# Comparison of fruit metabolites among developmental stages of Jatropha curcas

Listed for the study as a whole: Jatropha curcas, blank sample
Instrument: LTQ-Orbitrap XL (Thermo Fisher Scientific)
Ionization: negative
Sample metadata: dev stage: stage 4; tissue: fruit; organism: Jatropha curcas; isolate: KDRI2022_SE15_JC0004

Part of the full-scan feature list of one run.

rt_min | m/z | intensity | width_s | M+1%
1.51 | 199.064 | 7.4e4 | 19 | -
1.80 | 140.986 | 1.3e5 | 76 | -
1.83 | 199.065 | 8.5e4 | 30 | -
2.24 | 199.065 | 7.4e4 | 14 | -
2.51 | 350.109 | 8.5e4 | 41 | -
2.72 | 348.093 | 8.1e4 | 30 | -
2.72 | 218.958 | 7.5e4 | 28 | -
3.63 | 350.109 | 9.5e4 | 92 | -
3.69 | 699.217 | 1.2e5 | 104 | -
3.75 | 199.068 | 7.7e4 | 39 | -
4.01 | 199.072 | 7.9e4 | 23 | -
4.13 | 444.921 | 1.1e5 | 46 | -
4.13 | 314.949 | 7.6e4 | 27 | -
4.16 | 266.964 | 6.4e5 | 161 | -
4.16 | 366.112 | 8.6e4 | 44 | -
4.19 | 281.957 | 8.9e4 | 46 | -
4.31 | 268.961 | 1.1e5 | 87 | -
4.31 | 265.970 | 9.0e4 | 51 | -
4.40 | 444.089 | 1.3e5 | 200 | -
4.46 | 199.072 | 7.6e4 | 92 | -
4.55 | 140.986 | 1.1e5 | 127 | -
4.66 | 636.045 | 1.9e5 | 9 | 48
4.66 | 508.902 | 7.7e4 | 9 | -
4.69 | 334.939 | 5.5e5 | 12 | -
4.69 | 322.941 | 1.9e5 | 9 | -
4.69 | 765.185 | 1.4e5 | 10 | 57
4.69 | 148.949 | 1.0e5 | 10 | -
4.69 | 989.303 | 7.9e4 | 7 | -
4.72 | 446.922 | 6.4e5 | 25 | -
4.72 | 690.042 | 3.4e5 | 25 | -
4.72 | 562.898 | 2.6e5 | 23 | 44
4.72 | 560.901 | 2.3e5 | 23 | -
4.72 | 262.930 | 1.8e5 | 25 | -
4.72 | 692.038 | 1.2e5 | 13 | 52
4.72 | 805.023 | 1.0e5 | 15 | -
4.72 | 648.884 | 7.5e4 | 20 | -
4.75 | 160.982 | 1.4e5 | 25 | -
4.75 | 246.959 | 1.1e5 | 13 | -
4.75 | 590.400 | 7.9e4 | 7 | -
4.78 | 676.879 | 1.1e5 | 21 | -
4.78 | 677.882 | 9.3e4 | 20 | -
4.78 | 832.360 | 8.4e4 | 11 | -
4.81 | 504.913 | 3.9e5 | 16 | 29
4.81 | 501.419 | 3.3e5 | 15 | -
4.81 | 729.379 | 2.0e5 | 13 | -
4.81 | 646.890 | 1.5e5 | 13 | 31
4.81 | 132.981 | 1.4e5 | 27 | -
4.81 | 564.896 | 1.0e5 | 25 | -
4.81 | 661.389 | 1.0e5 | 13 | -
4.81 | 702.384 | 9.0e4 | 13 | 64
4.81 | 540.898 | 7.8e4 | 18 | -
4.83 | 559.909 | 3.9e5 | 15 | 43
4.83 | 276.953 | 3.4e5 | 18 | -
4.83 | 843.860 | 2.4e5 | 13 | 88
4.83 | 602.401 | 2.1e5 | 13 | -
4.83 | 773.372 | 2.0e5 | 15 | 116
4.83 | 901.849 | 1.8e5 | 15 | 124
4.83 | 588.403 | 1.6e5 | 15 | -
4.83 | 617.397 | 1.5e5 | 16 | 54
4.83 | 272.953 | 1.5e5 | 13 | -
4.83 | 603.400 | 1.4e5 | 13 | 77
4.83 | 815.865 | 1.3e5 | 13 | -
4.83 | 842.859 | 1.2e5 | 15 | 86
4.83 | 930.844 | 9.6e4 | 11 | 75
4.83 | 644.395 | 8.7e4 | 11 | -
4.83 | 1044.825 | 8.4e4 | 10 | -
4.83 | 1003.331 | 8.3e4 | 10 | -
4.83 | 768.872 | 8.1e4 | 10 | 124
4.83 | 761.371 | 8.0e4 | 15 | 104
4.83 | 619.894 | 7.8e4 | 15 | -
4.83 | 829.362 | 7.8e4 | 11 | 137
4.83 | 428.916 | 7.4e4 | 15 | -
4.86 | 616.896 | 6.9e5 | 15 | 48
4.86 | 615.899 | 6.4e5 | 16 | 45
4.86 | 558.909 | 5.8e5 | 16 | 42
4.86 | 390.934 | 4.5e5 | 18 | -
4.86 | 845.858 | 3.3e5 | 11 | 48
4.86 | 502.418 | 2.9e5 | 15 | 75
4.86 | 759.873 | 2.8e5 | 8 | 53
4.86 | 244.964 | 2.4e5 | 18 | 24
4.86 | 544.911 | 2.2e5 | 13 | 100
4.86 | 675.886 | 1.7e5 | 16 | -
4.86 | 644.894 | 1.5e5 | 13 | 71
4.86 | 601.402 | 1.4e5 | 13 | 105
4.86 | 873.854 | 1.3e5 | 10 | 58
4.86 | 658.891 | 1.3e5 | 11 | -
4.86 | 886.852 | 1.2e5 | 10 | 92
4.86 | 1072.821 | 1.2e5 | 11 | -
4.86 | 845.192 | 1.0e5 | 8 | -
4.86 | 772.372 | 1.0e5 | 15 | 123
4.86 | 530.414 | 9.9e4 | 11 | 92
4.86 | 760.372 | 9.7e4 | 15 | -
4.86 | 358.944 | 9.7e4 | 16 | -
4.86 | 272.951 | 9.5e4 | 15 | -
4.86 | 1045.826 | 9.1e4 | 11 | 75
4.86 | 489.419 | 9.1e4 | 8 | -
4.86 | 1187.801 | 9.0e4 | 8 | 55
4.86 | 745.856 | 8.8e4 | 13 | 74
4.86 | 961.339 | 8.5e4 | 8 | 100
4.86 | 1036.826 | 7.4e4 | 10 | -
4.86 | 1015.329 | 7.4e4 | 11 | 162
4.86 | 875.853 | 7.3e4 | 10 | -
4.88 | 587.905 | 7.3e5 | 16 | -
4.88 | 730.878 | 6.2e5 | 15 | 52
4.88 | 729.879 | 5.9e5 | 15 | 68
4.88 | 672.889 | 4.4e5 | 16 | 89
4.88 | 844.858 | 3.8e5 | 13 | -
4.88 | 786.869 | 2.7e5 | 13 | 84
4.88 | 615.399 | 2.3e5 | 13 | -
4.88 | 672.390 | 2.2e5 | 13 | -
4.88 | 702.881 | 2.0e5 | 15 | 70
4.88 | 557.909 | 2.0e5 | 11 | 104
4.88 | 845.358 | 1.9e5 | 13 | 69
4.88 | 102.989 | 1.8e5 | 25 | -
4.88 | 476.918 | 1.7e5 | 18 | -
4.88 | 587.405 | 1.6e5 | 10 | -
4.88 | 544.412 | 1.6e5 | 16 | -
4.88 | 701.885 | 1.6e5 | 15 | -
4.88 | 888.351 | 1.3e5 | 13 | 82
4.88 | 543.911 | 1.2e5 | 16 | -
4.88 | 487.422 | 1.2e5 | 8 | 72
4.88 | 589.400 | 1.2e5 | 15 | -
4.88 | 987.833 | 1.1e5 | 6 | 65
4.88 | 426.918 | 1.1e5 | 13 | -
4.88 | 600.901 | 1.1e5 | 13 | -
4.88 | 488.420 | 1.0e5 | 10 | 64
4.88 | 1074.818 | 9.9e4 | 11 | -
4.88 | 921.845 | 8.9e4 | 8 | -
4.88 | 1018.828 | 8.3e4 | 11 | -
4.88 | 785.869 | 8.2e4 | 6 | 102
4.88 | 715.382 | 8.1e4 | 15 | 127
4.88 | 944.342 | 8.0e4 | 10 | 120
4.88 | 591.899 | 7.7e4 | 18 | -
4.91 | 728.879 | 4.1e5 | 16 | -
4.91 | 272.963 | 1.8e5 | 10 | -
4.91 | 700.884 | 1.7e5 | 16 | -
4.91 | 758.874 | 1.7e5 | 10 | 56
4.91 | 671.889 | 1.6e5 | 15 | -
4.91 | 659.890 | 1.4e5 | 13 | 94
4.91 | 957.839 | 1.3e5 | 13 | 117
4.91 | 602.900 | 1.3e5 | 15 | -
4.91 | 561.907 | 1.2e5 | 16 | -
4.91 | 275.963 | 1.2e5 | 18 | -
4.91 | 531.413 | 1.1e5 | 13 | 83
4.91 | 816.364 | 9.6e4 | 13 | 139
4.91 | 158.981 | 9.0e4 | 16 | -
4.91 | 1036.159 | 8.9e4 | 10 | -
4.91 | 900.350 | 7.9e4 | 11 | 153
4.91 | 1003.831 | 7.8e4 | 10 | -
4.94 | 618.893 | 1.3e5 | 18 | -
4.94 | 516.896 | 1.0e5 | 15 | -
4.94 | 288.936 | 8.8e4 | 18 | -
4.94 | 904.843 | 8.5e4 | 13 | -
4.96 | 303.911 | 6.0e5 | 16 | -
4.96 | 417.891 | 4.1e5 | 15 | 24
4.96 | 531.871 | 2.3e5 | 16 | 41
4.96 | 189.931 | 1.9e5 | 14 | -
4.96 | 691.043 | 1.7e5 | 25 | -
4.96 | 447.922 | 1.6e5 | 12 | -
4.96 | 289.948 | 1.3e5 | 23 | -
4.96 | 305.909 | 1.3e5 | 13 | -
4.96 | 402.916 | 1.0e5 | 20 | -
4.96 | 360.939 | 8.9e4 | 10 | -
4.96 | 617.857 | 8.7e4 | 11 | -
4.96 | 114.989 | 7.9e4 | 18 | -
4.99 | 448.919 | 5.1e5 | 25 | 27
4.99 | 561.903 | 9.6e4 | 23 | -
4.99 | 264.927 | 9.4e4 | 23 | -
5.02 | 750.025 | 1.2e5 | 10 | -
5.02 | 879.165 | 9.7e4 | 9 | 48
5.02 | 752.021 | 8.3e4 | 10 | -
5.05 | 322.941 | 1.9e5 | 12 | -
5.05 | 336.936 | 1.3e5 | 12 | -
5.05 | 148.949 | 1.2e5 | 14 | -
5.05 | 508.902 | 8.4e4 | 12 | -
5.08 | 304.908 | 1.9e5 | 7 | -
5.08 | 190.928 | 1.8e5 | 7 | -
5.08 | 636.045 | 1.7e5 | 14 | 38
5.08 | 865.294 | 9.1e4 | 14 | -
5.11 | 659.392 | 5.8e5 | 19 | 44
5.11 | 765.184 | 1.6e5 | 12 | 53
5.11 | 1049.286 | 1.3e5 | 16 | -
5.14 | 222.956 | 5.0e5 | 19 | -
5.14 | 1178.426 | 3.5e5 | 16 | 61
5.14 | 304.112 | 1.8e5 | 18 | -
5.14 | 572.064 | 1.2e5 | 14 | 33
5.17 | 264.967 | 6.6e5 | 19 | 8
5.17 | 174.956 | 9.8e4 | 21 | -
5.17 | 140.986 | 8.2e4 | 16 | -
5.20 | 1145.683 | 6.3e5 | 19 | 66
5.20 | 438.930 | 3.1e5 | 14 | 21
5.20 | 1448.787 | 1.8e5 | 14 | 81
5.20 | 384.078 | 1.6e5 | 12 | -
5.20 | 962.496 | 1.5e5 | 14 | 54
5.20 | 1051.284 | 9.5e4 | 18 | 45
5.20 | 411.097 | 7.4e4 | 11 | -
5.23 | 429.019 | 6.1e5 | 7 | -
5.23 | 440.927 | 4.0e5 | 14 | 16
5.23 | 1319.647 | 1.6e5 | 18 | 76
5.23 | 322.122 | 1.4e5 | 18 | -
5.23 | 164.950 | 1.2e5 | 19 | -
5.26 | 368.998 | 6.4e5 | 7 | -
5.26 | 242.939 | 1.9e5 | 7 | -
5.26 | 241.011 | 7.7e4 | 7 | -
5.29 | 302.923 | 4.7e5 | 9 | -
5.29 | 360.970 | 3.7e5 | 7 | -
5.29 | 304.920 | 2.8e5 | 9 | -
5.29 | 416.089 | 2.7e5 | 9 | -
5.29 | 386.884 | 2.1e5 | 14 | -
5.29 | 286.949 | 1.5e5 | 5 | -
5.29 | 308.977 | 1.4e5 | 7 | -
5.29 | 606.026 | 1.3e5 | 7 | -
5.29 | 410.861 | 1.2e5 | 9 | -
5.29 | 388.881 | 1.2e5 | 19 | -
5.29 | 288.946 | 1.1e5 | 5 | -
5.29 | 180.973 | 8.1e4 | 11 | -
5.31 | 516.024 | 4.0e5 | 7 | -
5.31 | 516.817 | 2.6e5 | 5 | -
5.31 | 599.985 | 2.0e5 | 7 | -
5.34 | 484.024 | 2.3e5 | 7 | -
5.34 | 446.069 | 1.6e5 | 9 | -
5.37 | 286.864 | 7.3e5 | 7 | -
5.37 | 476.717 | 7.3e5 | 7 | -
5.37 | 370.825 | 7.1e5 | 7 | -
5.37 | 454.787 | 5.9e5 | 7 | -
5.37 | 164.947 | 5.7e5 | 7 | -
5.37 | 472.759 | 5.2e5 | 9 | -
5.37 | 248.908 | 4.6e5 | 9 | -
5.37 | 266.880 | 4.5e5 | 7 | -
5.37 | 538.748 | 4.5e5 | 9 | -
5.37 | 182.919 | 4.3e5 | 7 | -
5.37 | 622.709 | 3.9e5 | 9 | -
5.37 | 182.917 | 2.4e5 | 7 | -
5.37 | 348.844 | 2.3e5 | 7 | -
5.37 | 624.707 | 2.1e5 | 7 | -
5.37 | 218.877 | 1.4e5 | 7 | -
5.37 | 456.785 | 1.2e5 | 7 | -
5.37 | 372.824 | 1.1e5 | 7 | -
5.37 | 522.774 | 9.1e4 | 7 | -
5.40 | 722.644 | 5.8e5 | 9 | -
5.40 | 556.719 | 5.2e5 | 9 | -
5.40 | 388.798 | 5.1e5 | 9 | -
5.40 | 640.681 | 4.7e5 | 9 | -
5.40 | 806.605 | 4.6e5 | 7 | -
5.40 | 724.642 | 4.5e5 | 7 | -
5.40 | 706.670 | 3.4e5 | 9 | -
5.40 | 790.631 | 3.4e5 | 9 | -
5.40 | 890.566 | 3.4e5 | 7 | -
5.40 | 874.593 | 2.8e5 | 7 | -
5.40 | 808.603 | 2.7e5 | 7 | -
5.40 | 892.564 | 2.3e5 | 7 | -
5.40 | 958.556 | 2.1e5 | 17 | -
5.40 | 708.668 | 1.9e5 | 9 | -
5.40 | 1044.514 | 1.7e5 | 7 | -
5.40 | 792.629 | 1.5e5 | 7 | -
5.40 | 1042.519 | 1.5e5 | 19 | -
5.40 | 960.552 | 1.4e5 | 9 | -
5.40 | 726.640 | 7.4e4 | 7 | -
5.43 | 1228.409 | 1.5e5 | 7 | -
5.43 | 838.622 | 1.1e5 | 14 | -
5.43 | 754.660 | 1.1e5 | 19 | -
5.43 | 880.602 | 1.0e5 | 10 | -
5.43 | 1006.543 | 9.7e4 | 9 | 72
5.43 | 767.907 | 9.2e4 | 12 | -
5.46 | 868.636 | 6.4e5 | 10 | 28
5.46 | 1036.558 | 4.0e5 | 10 | 43
5.46 | 675.706 | 3.5e5 | 10 | 44
5.46 | 793.661 | 3.5e5 | 7 | 63
5.46 | 919.603 | 3.0e5 | 7 | 72
5.46 | 667.719 | 3.0e5 | 10 | -
5.46 | 792.662 | 3.0e5 | 9 | -
5.46 | 709.700 | 2.9e5 | 9 | 61
5.46 | 1122.518 | 2.9e5 | 9 | -
5.46 | 708.701 | 2.5e5 | 10 | -
5.46 | 962.582 | 2.5e5 | 9 | -
5.46 | 972.567 | 2.5e5 | 10 | -
5.46 | 1120.520 | 2.3e5 | 9 | -
5.46 | 1056.529 | 2.2e5 | 9 | -
5.46 | 600.778 | 2.2e5 | 16 | -
5.46 | 834.642 | 2.0e5 | 10 | -
5.46 | 960.583 | 1.9e5 | 7 | -
5.46 | 684.740 | 1.8e5 | 12 | -
5.46 | 936.623 | 1.7e5 | 14 | -
5.46 | 768.701 | 1.6e5 | 16 | -
5.46 | 432.856 | 1.6e5 | 10 | -
5.46 | 1204.481 | 1.5e5 | 7 | 61
5.46 | 911.616 | 1.5e5 | 7 | -
5.46 | 827.655 | 1.4e5 | 9 | -
5.46 | 1087.524 | 1.4e5 | 7 | 86
5.46 | 852.662 | 1.4e5 | 14 | -
5.46 | 912.615 | 1.4e5 | 7 | -
5.46 | 1044.543 | 1.4e5 | 7 | -
5.46 | 1306.417 | 1.3e5 | 7 | -
5.46 | 743.694 | 1.3e5 | 9 | -
5.46 | 683.947 | 1.3e5 | 7 | -
5.46 | 1002.564 | 1.2e5 | 7 | -
5.46 | 889.589 | 1.0e5 | 10 | -
5.46 | 554.806 | 9.7e4 | 12 | -
5.46 | 1010.553 | 9.6e4 | 7 | -
5.46 | 1040.555 | 9.6e4 | 9 | -
5.46 | 1374.402 | 9.6e4 | 7 | -
5.46 | 788.671 | 9.5e4 | 9 | -
5.46 | 742.694 | 9.1e4 | 7 | -
5.46 | 1163.499 | 9.1e4 | 7 | -
5.46 | 1020.585 | 8.8e4 | 14 | -
5.46 | 1086.525 | 8.6e4 | 7 | -
5.46 | 910.618 | 8.1e4 | 7 | -
5.46 | 659.733 | 7.5e4 | 7 | -
5.49 | 1052.532 | 6.8e5 | 10 | 37
5.49 | 952.597 | 5.4e5 | 10 | 33
5.49 | 759.667 | 4.5e5 | 9 | -
5.49 | 1138.492 | 4.2e5 | 10 | 28
5.49 | 843.629 | 3.6e5 | 10 | 63
5.49 | 835.642 | 3.4e5 | 9 | 55
5.49 | 1136.494 | 3.4e5 | 10 | 45
5.49 | 751.681 | 3.4e5 | 10 | 65
5.49 | 927.590 | 3.1e5 | 9 | 66
5.49 | 877.622 | 3.1e5 | 9 | 59
5.49 | 674.707 | 2.9e5 | 10 | -
5.49 | 888.606 | 2.9e5 | 17 | -
5.49 | 636.722 | 2.9e5 | 14 | -
5.49 | 366.867 | 2.8e5 | 14 | -
5.49 | 804.644 | 2.7e5 | 14 | -
5.49 | 1222.454 | 2.7e5 | 7 | -
5.49 | 842.630 | 2.7e5 | 7 | -
5.49 | 750.681 | 2.6e5 | 10 | -
5.49 | 720.683 | 2.5e5 | 10 | -
5.49 | 666.720 | 2.4e5 | 10 | -
5.49 | 1011.552 | 2.3e5 | 7 | 77
5.49 | 1003.563 | 2.3e5 | 7 | -
5.49 | 961.584 | 2.3e5 | 7 | -
5.49 | 282.906 | 2.2e5 | 14 | -
5.49 | 926.590 | 2.1e5 | 7 | -
5.49 | 1045.544 | 2.0e5 | 7 | 72
5.49 | 130.964 | 1.8e5 | 19 | -
5.49 | 1095.513 | 1.6e5 | 7 | 72
5.49 | 1290.440 | 1.5e5 | 7 | -
5.49 | 1220.455 | 1.5e5 | 7 | 87
5.49 | 1129.505 | 1.4e5 | 7 | 61
5.49 | 1171.484 | 1.4e5 | 7 | 105
5.49 | 1214.467 | 1.3e5 | 7 | -
5.49 | 995.577 | 1.2e5 | 7 | 91
5.49 | 1079.537 | 1.2e5 | 7 | -
5.49 | 801.151 | 1.2e5 | 9 | -
5.49 | 826.657 | 1.2e5 | 7 | -
5.49 | 760.170 | 1.2e5 | 7 | -
5.49 | 625.739 | 1.2e5 | 9 | -
5.49 | 872.631 | 1.1e5 | 12 | -
5.49 | 1297.428 | 1.0e5 | 7 | -
5.49 | 802.149 | 1.0e5 | 7 | -
5.49 | 658.733 | 1.0e5 | 7 | -
5.49 | 1005.565 | 9.9e4 | 7 | -
5.49 | 1248.459 | 9.7e4 | 7 | -
5.49 | 1256.447 | 9.1e4 | 7 | -
5.49 | 886.113 | 9.0e4 | 7 | -
5.49 | 844.131 | 9.0e4 | 7 | -
5.49 | 1224.456 | 8.9e4 | 7 | -
5.52 | 333.059 | 6.3e5 | 7 | -
5.52 | 129.963 | 5.5e5 | 19 | -
5.52 | 426.944 | 5.2e5 | 7 | -
5.52 | 342.983 | 5.1e5 | 9 | -
5.52 | 603.002 | 4.2e5 | 7 | -
5.52 | 510.906 | 3.7e5 | 7 | -
5.52 | 594.867 | 3.1e5 | 5 | -
5.52 | 552.761 | 2.7e5 | 12 | -
5.52 | 468.800 | 2.5e5 | 12 | -
5.52 | 632.823 | 2.5e5 | 7 | -
5.52 | 384.839 | 2.4e5 | 12 | -
5.52 | 876.623 | 2.4e5 | 9 | -
5.52 | 716.784 | 2.2e5 | 7 | -
5.52 | 884.705 | 1.4e5 | 7 | -
5.52 | 624.739 | 1.3e5 | 7 | -
5.52 | 300.878 | 1.3e5 | 16 | -
5.52 | 759.170 | 8.4e4 | 7 | -
5.55 | 846.610 | 1.5e5 | 12 | 59
5.55 | 762.649 | 1.5e5 | 14 | -
5.55 | 302.135 | 1.3e5 | 7 | -
5.55 | 340.091 | 1.0e5 | 7 | -
5.55 | 930.569 | 9.6e4 | 16 | -
5.58 | 724.652 | 6.2e5 | 9 | -
5.58 | 890.576 | 4.9e5 | 9 | -
5.58 | 808.613 | 4.9e5 | 9 | -
5.58 | 892.575 | 3.9e5 | 9 | -
5.58 | 974.537 | 3.5e5 | 10 | -
5.58 | 706.679 | 3.3e5 | 7 | -
5.58 | 976.535 | 2.9e5 | 9 | -
5.58 | 1060.497 | 2.9e5 | 7 | -
5.58 | 681.672 | 2.7e5 | 7 | -
5.58 | 622.718 | 2.5e5 | 7 | -
5.58 | 1058.498 | 2.3e5 | 10 | -
5.58 | 1142.455 | 2.0e5 | 16 | -
5.58 | 790.641 | 2.0e5 | 7 | -
5.58 | 1182.414 | 1.9e5 | 7 | -
5.58 | 1144.454 | 1.7e5 | 16 | -
5.58 | 1180.417 | 1.4e5 | 12 | -
5.58 | 604.733 | 7.9e4 | 12 | -
5.60 | 774.625 | 7.3e5 | 7 | -
5.60 | 606.703 | 7.2e5 | 5 | -
5.60 | 652.708 | 7.0e5 | 7 | -
5.60 | 470.770 | 6.4e5 | 9 | -
